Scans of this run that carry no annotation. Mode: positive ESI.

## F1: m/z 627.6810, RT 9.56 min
DOMINANT, above 70% of base peak	186.1934	621.6581
MAJOR, 30-70%	81.0625	99.1187	117.1350	175.1969	215.2255	233.2617	244.2623	247.9262	267.2790	273.2888	305.9863	325.3337	331.3399	389.3977	409.4251	438.4521	447.4633	505.5277	622.0029	627.6841

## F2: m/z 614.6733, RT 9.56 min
DOMINANT, above 70% of base peak	108.1285	117.1358	175.1993
MAJOR, 30-70%	87.0764	101.1333	137.1603	157.1743	166.1912	177.1865	195.2211	215.2280	233.2654	612.1310
MINOR, 10-30%	81.0615	99.1186	135.1560	244.2611	389.3934	447.4563	505.5242	611.6177	612.6240

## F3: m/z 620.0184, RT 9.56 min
DOMINANT, above 70% of base peak	117.1351	175.1998	186.1944	215.2269	247.9245	267.2769	273.2913	409.4206	438.4519	447.4661	467.4915
MAJOR, 30-70%	81.0618	99.1191	157.1634	233.2641	248.2562	305.9894	389.3967	409.9220	496.5210	505.5312	525.5404

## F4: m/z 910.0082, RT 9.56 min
DOMINANT, above 70% of base peak	117.1362	175.1981
MAJOR, 30-70%	87.0769	99.1180	101.1328	108.1266	115.1190	137.1603	204.2343	215.2481	233.2612	291.3278	320.3633
MINOR, 10-30%	118.1399	157.1837	166.1906	176.2042	224.2575	262.2975	349.3912	436.9877	715.7908

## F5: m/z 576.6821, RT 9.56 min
DOMINANT, above 70% of base peak	576.6785
TRACE, below 10%	81.0618	148.1370	164.9790	175.2065	190.9835	261.2184	277.2824	306.3225	334.3557	337.2376	349.2657	406.9785	461.5516	476.5576	527.5497	573.3932	573.5791	573.6721	573.7098	574.6172	574.9927

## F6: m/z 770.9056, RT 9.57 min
DOMINANT, above 70% of base peak	117.1355	572.7515	590.7766	752.8884
MAJOR, 30-70%	591.7810	753.8931	767.8281
MINOR, 10-30%	81.0617	137.1536	159.2023	175.2057	233.2600	368.3871	447.4660	505.5339	573.7487	573.7833	574.7758	603.7244	752.8361	768.8005	768.8449

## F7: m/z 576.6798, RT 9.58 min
DOMINANT, above 70% of base peak	576.6777
TRACE, below 10%	81.0598	95.1210	99.1230	121.1456	157.1626	164.9828	190.2018	239.0875	243.7508	261.2164	263.2575	277.3136	293.2296	369.3240	434.8974	477.5686	553.7492	573.3942	573.5772	574.0136	574.5848

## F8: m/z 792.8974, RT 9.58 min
DOMINANT, above 70% of base peak	792.8932
TRACE, below 10%	87.0763	101.1343	139.1287	166.1579	175.1802	175.2022	190.9741	225.1695	258.2620	295.2963	342.3539	438.4588	603.6454	623.2363	665.2092	691.2442	747.7827	768.3153	788.8486	789.8563	790.8861

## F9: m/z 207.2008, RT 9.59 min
DOMINANT, above 70% of base peak	207.2026
MAJOR, 30-70%	165.1765
MINOR, 10-30%	148.1441
TRACE, below 10%	83.0892	124.1347	149.1448	166.1615	167.1635

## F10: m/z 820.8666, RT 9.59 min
DOMINANT, above 70% of base peak	820.8638
MAJOR, 30-70%	818.3894	818.8810
TRACE, below 10%	87.0641	99.1178	117.1313	157.1784	175.2010	177.1875	235.2487	429.4542	469.4938	542.0878	651.7379	764.4811	764.8049	765.4713	768.8181	797.8337	798.3585	798.8348	817.9226

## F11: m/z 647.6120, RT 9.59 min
DOMINANT, above 70% of base peak	337.2326
MAJOR, 30-70%	647.6132
TRACE, below 10%	255.0545	338.2462	361.3779	425.7422	645.2031	645.7388

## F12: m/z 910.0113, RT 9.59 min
DOMINANT, above 70% of base peak	175.1998	233.2625
MAJOR, 30-70%	87.0778	101.1346	108.1292	117.1365	262.3003	291.3237
MINOR, 10-30%	99.1169	115.1191	157.1815	204.2094	204.2316	231.2482	320.3613	320.8676	349.3936	358.3984	378.4195	407.4520	483.5335	907.9772

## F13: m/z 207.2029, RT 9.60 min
DOMINANT, above 70% of base peak	207.2030
MAJOR, 30-70%	165.1769
MINOR, 10-30%	148.1432	166.1606
TRACE, below 10%	83.0916	124.1341	125.1195	149.1489	166.1832	167.1646

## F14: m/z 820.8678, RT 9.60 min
DOMINANT, above 70% of base peak	820.8666
MAJOR, 30-70%	818.3877	818.8858
MINOR, 10-30%	157.1813	765.1545
TRACE, below 10%	81.0616	87.0757	101.1106	175.1965	177.1888	203.2068	215.2536	233.2560	291.3118	337.2322	429.4443	764.4691	764.8237	769.8259	797.8591	798.3646	817.3741

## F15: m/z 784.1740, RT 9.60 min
DOMINANT, above 70% of base peak	784.1690
MAJOR, 30-70%	782.5145
MINOR, 10-30%	87.0783	781.5175	781.8145	782.1819
TRACE, below 10%	99.1210	101.1088	117.1346	124.1353	215.2372	255.2528	302.3184	305.9864	325.6812	366.2818	447.4605	525.0388	780.1813	780.4448	781.8583	782.2825

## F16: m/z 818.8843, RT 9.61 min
DOMINANT, above 70% of base peak	814.8521
MAJOR, 30-70%	764.4861	798.3486	815.3519	815.8571	815.9197	818.8820
MINOR, 10-30%	81.0630	99.1180	157.1819	337.2372	371.3839	405.3679	764.4127	764.8183	765.8252	791.8449	792.8356	797.8527	816.3921	816.8658	817.3730

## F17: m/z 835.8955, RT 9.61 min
DOMINANT, above 70% of base peak	835.8918
MINOR, 10-30%	783.8307	784.1781	784.5134	833.4330	833.9137
TRACE, below 10%	87.0762	115.1171	117.1336	157.1791	190.9767	228.9013	229.2246	252.2259	337.2331	340.3643	668.7472	755.7449	757.8066	783.4847	814.8911	832.9784

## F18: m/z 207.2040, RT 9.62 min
DOMINANT, above 70% of base peak	207.2027
MAJOR, 30-70%	165.1760
MINOR, 10-30%	148.1441	166.1607
TRACE, below 10%	83.0907	84.0751	124.1341	149.1477	167.1627

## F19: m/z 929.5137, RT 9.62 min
DOMINANT, above 70% of base peak	929.5234
MINOR, 10-30%	87.0775	117.1348	175.1987	447.4616	505.5298	506.5287	563.5897	621.6558	622.6524	679.7202	737.7870	738.7820	795.8521	853.9113	907.9606	908.4658	911.9761	927.0303	927.5480
TRACE, below 10%	389.3988	680.7201

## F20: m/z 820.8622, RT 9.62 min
DOMINANT, above 70% of base peak	820.8663
MINOR, 10-30%	157.1829	206.2190	818.3883	818.9002
TRACE, below 10%	99.1177	117.1345	159.1971	175.1964	215.2429	235.2516	337.2462	338.2343	764.8120	765.1536	768.8321	797.8548	798.3570	800.3466	816.3680	817.5414	817.8607

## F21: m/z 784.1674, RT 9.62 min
DOMINANT, above 70% of base peak	784.1710
MINOR, 10-30%	117.1350	325.3415	496.5190	781.4974	781.8406	782.1793	782.5139
TRACE, below 10%	81.0616	87.0775	99.1130	101.1376	157.1786	258.2590	302.3244	351.3616	365.2787	426.9616	447.4648	680.7234	776.5047	776.8411

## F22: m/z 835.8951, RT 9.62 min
DOMINANT, above 70% of base peak	835.8930
MINOR, 10-30%	783.8349	784.1783	833.9167
TRACE, below 10%	87.0755	159.2030	175.1996	205.2057	207.2191	267.3081	273.2971	293.3046	337.2368	473.1824	518.8086	783.1440	783.4963	784.5092	784.8403	831.9315	832.3925	833.4104

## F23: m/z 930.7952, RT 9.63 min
DOMINANT, above 70% of base peak	930.7985
MAJOR, 30-70%	928.3213
MINOR, 10-30%	679.5946	737.6347	928.8220
TRACE, below 10%	87.0604	117.1126	175.1668	447.3788	505.4309	563.4862	621.5317	680.5905	738.6497	795.6902	853.7466	907.7917	908.2914	911.8011	920.8360	926.8723	927.3736

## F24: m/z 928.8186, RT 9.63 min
DOMINANT, above 70% of base peak	737.6445	928.8264
MAJOR, 30-70%	87.0606	117.1124	447.3793	505.4357	563.4805	621.5369	679.5914	795.7015	853.7543	907.8025
MINOR, 10-30%	81.0475	175.1643	233.2202	389.3314	564.4874	738.6436	796.6945	908.2872	921.3343	926.3536

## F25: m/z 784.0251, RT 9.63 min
DOMINANT, above 70% of base peak	784.0251
MINOR, 10-30%	87.0592	781.3635	781.6904	782.0295	782.3762
TRACE, below 10%	117.1184	157.1502	175.1687	186.1578	286.9104	371.3006	422.0387	439.3853	505.4375	525.4410	553.4665	554.4902	613.0423	679.5855	738.6486	763.1511

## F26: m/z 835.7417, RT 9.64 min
DOMINANT, above 70% of base peak	835.7416
MINOR, 10-30%	87.0595	337.1739	783.6854	784.0386	833.7628
TRACE, below 10%	117.1154	157.1535	172.1024	261.7528	264.2380	306.2603	338.1794	351.2939	603.5098	704.5801	783.0130	783.3361	784.3676	784.6840	822.6666	833.2792

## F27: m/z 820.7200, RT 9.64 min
DOMINANT, above 70% of base peak	818.2321	818.7303
MAJOR, 30-70%	81.0475	99.1008	157.1490	206.1798	651.6252	764.3480	764.6726	797.7009	798.1918	798.7084	816.7026
MINOR, 10-30%	177.1586	215.2061	337.1660	340.3028	411.3596	649.5928	652.6232	765.0193	817.2079

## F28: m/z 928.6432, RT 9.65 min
DOMINANT, above 70% of base peak	87.0435	928.6422
MAJOR, 30-70%	907.6165	908.1232
MINOR, 10-30%	117.0929	203.1283	233.1747	313.2000	447.2932	505.3336	563.3698	621.4133	679.4606	680.4612	737.4947	795.5403	796.5590	853.5876	908.6157	911.6318	925.6490	926.1617

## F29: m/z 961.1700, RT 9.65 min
DOMINANT, above 70% of base peak	961.1709
MAJOR, 30-70%	959.6525
MINOR, 10-30%	792.5984	958.1808	958.6923	959.1968
TRACE, below 10%	157.1254	337.1080	445.2703	737.5035	793.5945	795.5568	874.1234	907.6011	911.6105	931.6019	937.6441	941.7869	957.2026	957.6915	958.0113	959.0165

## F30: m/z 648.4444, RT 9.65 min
DOMINANT, above 70% of base peak	337.1042
MAJOR, 30-70%	648.4446
MINOR, 10-30%	338.1074
TRACE, below 10%	186.1223	233.1797	244.1700	313.1963	337.0509	339.1146	381.2583	622.4193	645.5190	646.4261	646.7916	646.9296

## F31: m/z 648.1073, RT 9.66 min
DOMINANT, above 70% of base peak	337.1053	648.1077
MINOR, 10-30%	117.0905	338.1092
TRACE, below 10%	81.0304	157.1243	175.1327	186.1251	233.1722	244.1675	247.8325	273.1870	274.1943	291.2262	305.8686	306.2050	621.4163	640.7888	644.4760	645.4746	645.5131	646.4639

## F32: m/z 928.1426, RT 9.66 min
DOMINANT, above 70% of base peak	928.1396
MAJOR, 30-70%	87.0440	908.1203
MINOR, 10-30%	117.0935	175.1311	233.1749	447.2992	679.4619	680.4546	737.5013	795.5414	907.6188	908.6198	925.6661	926.1686
TRACE, below 10%	99.0804	255.1559	563.3738	592.5148	621.4075	844.0496	853.5868

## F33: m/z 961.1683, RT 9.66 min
DOMINANT, above 70% of base peak	961.1694
MINOR, 10-30%	958.1899	958.6960	959.6573
TRACE, below 10%	115.0773	117.0911	190.9049	302.2057	331.2064	337.1036	447.2903	505.3287	563.3662	621.4308	679.4655	737.5026	792.5931	794.6314	873.5945	922.6824	957.6615	959.1639

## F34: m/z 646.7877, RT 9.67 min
DOMINANT, above 70% of base peak	337.1050
MINOR, 10-30%	117.0931	175.1295	215.1399	244.1671	267.1758	331.2113	387.2369	646.7960
TRACE, below 10%	81.0293	157.1056	186.1246	233.1749	293.1816	380.2439	389.2548	438.7798	447.2937	545.3650	546.8549	563.3684	641.1251

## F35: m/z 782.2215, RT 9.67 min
DOMINANT, above 70% of base peak	87.0444	782.2166
MAJOR, 30-70%	117.0904	175.1310	447.2938	496.3370	621.4150	737.5001	779.5116	779.5994
MINOR, 10-30%	99.0805	101.0977	157.1029	438.2904	505.3289	583.9041	669.4551	679.4696	778.5358	779.8838	780.2391	780.5654

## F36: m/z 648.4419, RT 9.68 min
DOMINANT, above 70% of base peak	648.4423
MAJOR, 30-70%	337.1031
TRACE, below 10%	81.0301	99.0799	101.0959	117.0901	157.1026	175.1342	186.1242	215.1446	233.1734	247.8287	267.1774	305.8767	325.2195	338.1053	369.2654	389.2545	438.2919	646.4318	646.7910	646.9300

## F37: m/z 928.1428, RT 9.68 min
DOMINANT, above 70% of base peak	928.1376
MAJOR, 30-70%	87.0435	908.1201
MINOR, 10-30%	907.6115	908.6103	925.6477	926.1686
TRACE, below 10%	99.0799	175.1300	203.1296	204.1283	215.1607	261.1686	299.1459	331.2139	563.3817	621.4222	737.4987	795.5392	853.5846	885.1130	924.6470

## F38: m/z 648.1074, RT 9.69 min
DOMINANT, above 70% of base peak	648.1079
MAJOR, 30-70%	337.1046
TRACE, below 10%	81.0312	99.0808	117.0905	175.1318	186.1226	228.8215	244.1624	247.8316	267.1791	273.1879	302.2070	331.2236	338.1064	389.2520	437.2933	438.2892	447.3002	563.3775	621.4132	646.4456

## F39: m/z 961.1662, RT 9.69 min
DOMINANT, above 70% of base peak	961.1690
MINOR, 10-30%	958.1871	958.6876	959.6535
TRACE, below 10%	115.0757	117.0907	157.1237	175.1338	337.1011	371.2385	447.2983	505.3255	563.3757	621.4218	679.4565	737.5022	792.5948	795.5447	853.5909	957.1799	957.6772	959.1998

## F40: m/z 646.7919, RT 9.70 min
DOMINANT, above 70% of base peak	337.1049
MAJOR, 30-70%	117.0917	186.1235
MINOR, 10-30%	81.0315	99.0792	101.0953	175.1335	215.1453	233.1749	247.8270	267.1795	273.1862	302.2070	305.8737	325.2196	389.2544	409.2672	447.2931	467.3116	563.3730	621.4164	646.7881

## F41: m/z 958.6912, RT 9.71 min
DOMINANT, above 70% of base peak	958.6913
MINOR, 10-30%	117.0917	175.1339	233.1721	505.3304	561.3612	563.3817	621.4205	737.5054	795.5535	957.1911
TRACE, below 10%	291.2251	564.3798	679.4650	796.5335	853.5966	899.2739	911.6198	949.6786	955.7079	956.2057	956.7133

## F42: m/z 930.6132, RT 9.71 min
DOMINANT, above 70% of base peak	930.6190
MINOR, 10-30%	87.0435	907.6176	928.1442	928.6422
TRACE, below 10%	101.0953	117.0908	203.1267	233.1749	261.1686	337.1096	389.2361	545.3677	679.4669	738.5249	881.5906	908.1140	908.6230	909.1110	926.6619	927.7184	928.7828

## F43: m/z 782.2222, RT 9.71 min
DOMINANT, above 70% of base peak	782.2247
MAJOR, 30-70%	87.0438	175.1323	447.2893	779.5131	779.5616
MINOR, 10-30%	81.0284	101.0966	117.0891	229.1489	467.3068	496.3450	503.3228	505.3336	525.3483	554.3721	583.4030	679.4695	737.5068	776.8791	780.5101	780.5570

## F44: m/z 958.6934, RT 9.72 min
DOMINANT, above 70% of base peak	958.6926
MINOR, 10-30%	117.0908	447.2936	621.4161	679.4617	737.5089	795.5410	957.1762
TRACE, below 10%	99.0812	175.1341	302.2059	389.2527	505.3342	563.3781	738.5152	853.5790	912.6218	950.1777	955.6478	955.7225	956.2037	956.7109

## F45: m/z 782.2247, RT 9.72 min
DOMINANT, above 70% of base peak	782.2260
MAJOR, 30-70%	99.0802	389.2530	554.3723
MINOR, 10-30%	81.0307	87.0442	117.0914	305.8754	380.2455	409.2667	447.3015	496.3349	496.8372	525.3461	563.3797	583.3932	583.8937	699.9841	737.5023	779.0181	779.5244	780.5796

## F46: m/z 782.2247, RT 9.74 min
DOMINANT, above 70% of base peak	782.2252
MAJOR, 30-70%	117.0918	679.4597
MINOR, 10-30%	81.0310	87.0433	157.1225	175.1324	186.1218	380.2634	383.2695	409.2676	438.2898	447.2959	496.8416	505.3348	525.8615	555.3718	621.4132	737.4963	774.9135	779.5270	780.2253

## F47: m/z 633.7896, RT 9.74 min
DOMINANT, above 70% of base peak	117.0931
MAJOR, 30-70%	99.0812	108.0861	115.0770	166.1310	175.1276	233.1772	631.4030
MINOR, 10-30%	87.0427	195.1498	204.1526	215.1575	234.8343	262.1951	319.1890	425.3087	505.3391	563.3663	621.4147	622.4177	630.5630	631.4608

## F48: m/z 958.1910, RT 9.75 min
DOMINANT, above 70% of base peak	958.1903
MINOR, 10-30%	505.3350	621.4200	737.5052
TRACE, below 10%	99.0807	117.0900	233.1759	313.1998	331.2285	389.2549	447.2904	563.3745	564.3817	679.4691	680.4828	738.5038	795.5414	853.5847	911.6304	912.6328	955.7165	956.2244

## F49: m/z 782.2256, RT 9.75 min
DOMINANT, above 70% of base peak	782.2205
MAJOR, 30-70%	525.3514	779.5091
MINOR, 10-30%	87.0442	99.0788	175.1354	267.1841	273.1895	447.2964	467.3108	496.3346	505.3370	525.8594	554.3765	554.8737	583.4025	621.4217	679.4659	737.4999	776.2229	776.5457	780.5601

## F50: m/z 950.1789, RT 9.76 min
DOMINANT, above 70% of base peak	117.0909	175.1324	244.1655	273.1898	946.1434	946.6529
MAJOR, 30-70%	101.0969	115.0748	215.1454	233.1750	302.2079	331.2317	505.3484	621.4265	679.4612	737.4980	795.5428	853.5766	945.6470	947.1522
MINOR, 10-30%	389.2556	563.3813

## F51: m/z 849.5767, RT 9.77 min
DOMINANT, above 70% of base peak	849.5815
MINOR, 10-30%	827.0752	847.1018	847.5951
TRACE, below 10%	87.0441	99.0801	101.0961	157.1244	255.1634	357.0809	365.1328	371.2436	648.4719	678.5172	679.5116	681.5265	681.5537	826.6119	845.0738	846.0965	846.5941	847.5311

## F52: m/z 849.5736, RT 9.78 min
DOMINANT, above 70% of base peak	849.5731
MAJOR, 30-70%	847.6012
MINOR, 10-30%	847.0977
TRACE, below 10%	99.0798	190.9124	198.1228	200.1183	337.1063	677.5156	678.5205	679.5458	681.5383	682.5415	805.5225	826.5761	827.0712	827.5811	828.5689	845.5939	846.0778	846.5887	846.9680

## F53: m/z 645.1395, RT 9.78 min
DOMINANT, above 70% of base peak	117.0901	267.1780	447.2891	505.3350
MAJOR, 30-70%	81.0301	87.0435	99.0804	175.1313	186.1239	233.1741	244.1650	247.8308	273.1849	286.8618	305.8731	389.2530	409.2711	438.2893	467.3096	525.3541	563.3770	621.4192

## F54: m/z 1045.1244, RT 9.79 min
DOMINANT, above 70% of base peak	960.6699	961.1683
MAJOR, 30-70%	961.6699
MINOR, 10-30%	959.6441	962.1701	962.6801
TRACE, below 10%	722.6148	960.1549	960.5644	961.0419

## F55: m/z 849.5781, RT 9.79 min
DOMINANT, above 70% of base peak	849.5725
MAJOR, 30-70%	847.0970
MINOR, 10-30%	847.6009
TRACE, below 10%	81.0305	87.0426	99.0808	115.0748	157.1214	295.1814	337.1073	679.4729	679.5324	680.5296	683.5309	805.5366	826.5809	827.0687	827.5674	845.5776	845.6285	846.5854	847.2473

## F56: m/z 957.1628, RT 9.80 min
DOMINANT, above 70% of base peak	87.0437	563.3737	621.4218	679.4584	737.5024	795.5444	853.5841
MAJOR, 30-70%	99.0802	175.1332	233.1731	389.2482	447.2930	505.3379	622.4275	680.4633	738.5013	796.5427	854.5885	912.6355	936.6426	957.1702
MINOR, 10-30%	911.6221

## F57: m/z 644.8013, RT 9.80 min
DOMINANT, above 70% of base peak	81.0308	186.1243	247.8311	273.1867	447.2939	505.3318	621.4155
MAJOR, 30-70%	99.0799	117.0897	175.1335	215.1470	228.8152	233.1759	248.1664	267.1765	286.8589	305.8716	325.2208	389.2545	467.3108	496.3314	563.3809

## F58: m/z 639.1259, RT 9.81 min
DOMINANT, above 70% of base peak	117.0906	247.8324
MAJOR, 30-70%	81.0309	87.0438	99.0814	215.1437	228.8204	233.1758	244.1660	267.1796	305.8713	325.2170	371.2439	380.2487	389.2526	409.2658	438.2882	438.7912	447.2959	467.3070	505.3358	621.4182

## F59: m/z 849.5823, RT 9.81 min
DOMINANT, above 70% of base peak	849.5711
MAJOR, 30-70%	847.6060
MINOR, 10-30%	157.1210	679.5274	681.5386	826.5634	827.0753	845.0906	845.5845	846.5876	847.0979
TRACE, below 10%	99.0797	115.0767	117.0891	255.1556	264.1906	429.2785	659.4238	678.5202	797.9558	805.5417	846.4568

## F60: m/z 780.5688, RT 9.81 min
DOMINANT, above 70% of base peak	325.2180	331.2149	409.2705	447.2906	467.8123	496.3308	496.8367
MAJOR, 30-70%	117.0926	157.1249	175.1341	247.8311	380.2477	389.2558	438.2857	467.3065	505.3338	554.3745	563.3710	583.8939	621.4158	641.9398	679.4623

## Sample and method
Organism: Homo sapiens
MS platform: maXis
Material: feces
Data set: Danone fermentation study
Keywords: fecal, fermentation, fermented foods
Repository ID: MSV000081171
